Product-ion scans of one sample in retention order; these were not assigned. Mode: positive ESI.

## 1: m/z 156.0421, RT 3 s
faint: 73.9381 74.9383 114.9660 132.9769 133.9741 | moderate: 74.0971 108.9583 115.9642 130.0630 | intense: 72.9378 90.9481 113.9639 131.9743 156.0420

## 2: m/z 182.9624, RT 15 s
faint: 56.9655 105.0035 158.0147 176.0253 181.0045 | moderate: 116.9884 135.9996 144.9830 154.0101 163.9944 172.9777 | intense: 134.9988 153.0093 162.9936

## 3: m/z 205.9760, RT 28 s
faint: 60.0452 72.0814 74.9761 84.0812 110.0715 118.0864 120.0808 | moderate: 179.9968 | intense: 56.9656 198.0072

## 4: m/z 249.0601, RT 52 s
faint: 79.0362 87.1001 130.0862 206.0067 | moderate: 72.0814 84.0812 86.0968 120.0810 136.0757 | intense: 249.0607

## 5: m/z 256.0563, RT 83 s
faint: 60.0563 69.9687 124.9236 | moderate: 107.0497 215.0306 233.0399 | intense: 140.0682 256.0562

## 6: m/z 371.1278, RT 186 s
faint: 72.0814 108.0379 110.0039 167.0899 181.1992 353.2466 | moderate: 70.0659 86.0970 148.0757 291.1694 | intense: 166.0863

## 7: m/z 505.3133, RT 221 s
faint: 70.0659 84.0808 86.0971 90.0789 212.2340 | moderate: 229.1528 425.6932 487.3064 | intense: 505.3124

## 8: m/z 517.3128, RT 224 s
faint: 72.0814 112.0754 163.9603 248.1957 358.8832 502.0166 | moderate: 86.0968 130.0500 | intense: 517.3155

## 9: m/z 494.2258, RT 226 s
faint: 84.0813 125.0964 140.8703 174.1367 184.0730 218.0393 356.0799 374.0512 | moderate: 124.0426 147.0656 325.1517 369.1437 | intense: 202.0838 494.2253

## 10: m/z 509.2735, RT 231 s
faint: 108.0811 126.0914 | moderate: 168.1019 181.1050 217.0975 293.1859 305.1854 | intense: 144.0808 180.1019

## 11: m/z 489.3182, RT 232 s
faint: 53.9558 58.9673 109.1012 200.9176 239.1037 | moderate: 86.0970 107.0856 193.8805 447.2703 448.2743 | intense: 489.3215

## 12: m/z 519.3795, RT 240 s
moderate: 81.0705 95.0859 129.1023 130.0863 145.1014 147.1156 159.1167 185.1324 199.1480 213.1640 255.2112 309.2573 319.2424 337.2531 483.3581 501.3718 | intense: 84.0813 519.3831

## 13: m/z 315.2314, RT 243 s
moderate: 81.0705 93.0704 95.0860 107.0858 109.1015 121.1014 133.1014 135.1169 145.1013 159.1169 255.1125 297.2209 | intense: 119.0859 147.1169 149.1328 161.1325 241.1949 315.2356

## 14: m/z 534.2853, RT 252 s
faint: 72.0534 238.8939 | moderate: 142.9387 244.8598 476.8572 | intense: 534.2849

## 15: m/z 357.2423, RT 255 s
moderate: 81.0705 93.0703 105.0701 107.0859 119.0860 121.1016 133.1016 135.1169 145.1012 147.1169 157.1014 185.1323 338.2551 | intense: 95.0863 159.1171 321.2209 339.2319 357.2375

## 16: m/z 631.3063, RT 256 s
faint: 146.0583 151.8313 432.2724 487.8177 495.0580 | moderate: 132.0420 140.0684 180.1019 204.0636 205.0698 206.0786 325.1519 355.2631 591.1846 | intense: 202.0837 329.1468

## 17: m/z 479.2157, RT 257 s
moderate: 75.0270 81.0705 85.0657 88.0398 95.0857 107.0862 109.1015 121.1013 124.0430 145.1012 148.0738 159.1164 161.1323 181.1232 187.1500 209.1329 253.1944 | intense: 479.2138

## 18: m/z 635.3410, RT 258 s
faint: 203.0880 635.3416 | moderate: 140.0684 148.0733 204.0630 206.0785 327.1682 332.1659 | intense: 202.0838 331.1626

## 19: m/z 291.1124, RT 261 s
intense: 289.0969 291.1125

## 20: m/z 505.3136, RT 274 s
moderate: 109.1019 114.0554 135.0811 288.7024 443.3099 487.3046 | intense: 505.3109

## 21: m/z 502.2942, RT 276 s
faint: 69.0080 82.9500 111.0400 171.0817 180.1014 181.1074 443.3433 467.2848 | intense: 502.2929

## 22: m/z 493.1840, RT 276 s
faint: 86.0464 100.0898 107.0862 125.9360 169.9616 475.1788 | moderate: 141.9309 142.9390 212.9806 447.2405 465.2520 | intense: 493.1850

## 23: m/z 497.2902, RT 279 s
faint: 60.0325 | moderate: 75.0267 81.0706 109.1016 117.9600 124.0430 241.7421 388.7334 399.3315 418.2672 | intense: 417.2602

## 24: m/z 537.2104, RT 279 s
faint: 55.9399 151.0220 184.9489 189.8969 228.9761 257.0067 280.2955 457.2517 519.1938 | moderate: 125.9361 142.9384 417.2610 | intense: 537.2102

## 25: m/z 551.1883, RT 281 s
faint: 123.8969 171.1163 229.2658 371.2547 397.9562 | moderate: 125.9361 142.9387 430.2942 431.2415 472.2374 533.2744 | intense: 471.2330 551.1902

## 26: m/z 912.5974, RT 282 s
faint: 71.9390 136.0448 178.9017 272.2071 | moderate: 432.2819 505.3130 | intense: 431.2770 504.3125

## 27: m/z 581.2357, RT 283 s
faint: 95.1101 183.1517 | moderate: 125.9360 126.9652 142.9389 212.9797 461.2855 479.1338 | intense: 581.2361

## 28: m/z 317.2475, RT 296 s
moderate: 67.0550 81.0705 93.0703 95.0862 105.0701 107.0860 109.1016 121.1014 133.1015 135.1168 147.1170 159.1171 175.1482 180.1017 281.2262 299.2365 | intense: 149.1325 317.2522

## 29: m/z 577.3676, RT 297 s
faint: 89.0602 130.0651 189.0741 206.1006 337.2537 559.3517 | moderate: 146.0596 | intense: 159.0915 188.0707 205.0972

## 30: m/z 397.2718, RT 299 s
moderate: 95.0859 107.0857 109.1013 119.0859 121.1011 133.1009 135.1167 145.1010 147.1171 155.9525 157.1008 159.1167 183.1169 211.1467 351.1846 369.1937 379.3007 | intense: 397.2682

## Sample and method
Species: Rattus norvegicus
Acquired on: Q Exactive
Sample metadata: strain: Sprague Dawley; extract: methanol-water methanol-water (1:1); treatment: control diet; latitude and longitude as deposited: 42.06 N, 87.67 W; material: feces; time: time point 3; sleep: sleep deprivation; method: C18 reverse phase, positive mode, Q Exactive
Title: ONR Primary - Stool and Plasma
Tags: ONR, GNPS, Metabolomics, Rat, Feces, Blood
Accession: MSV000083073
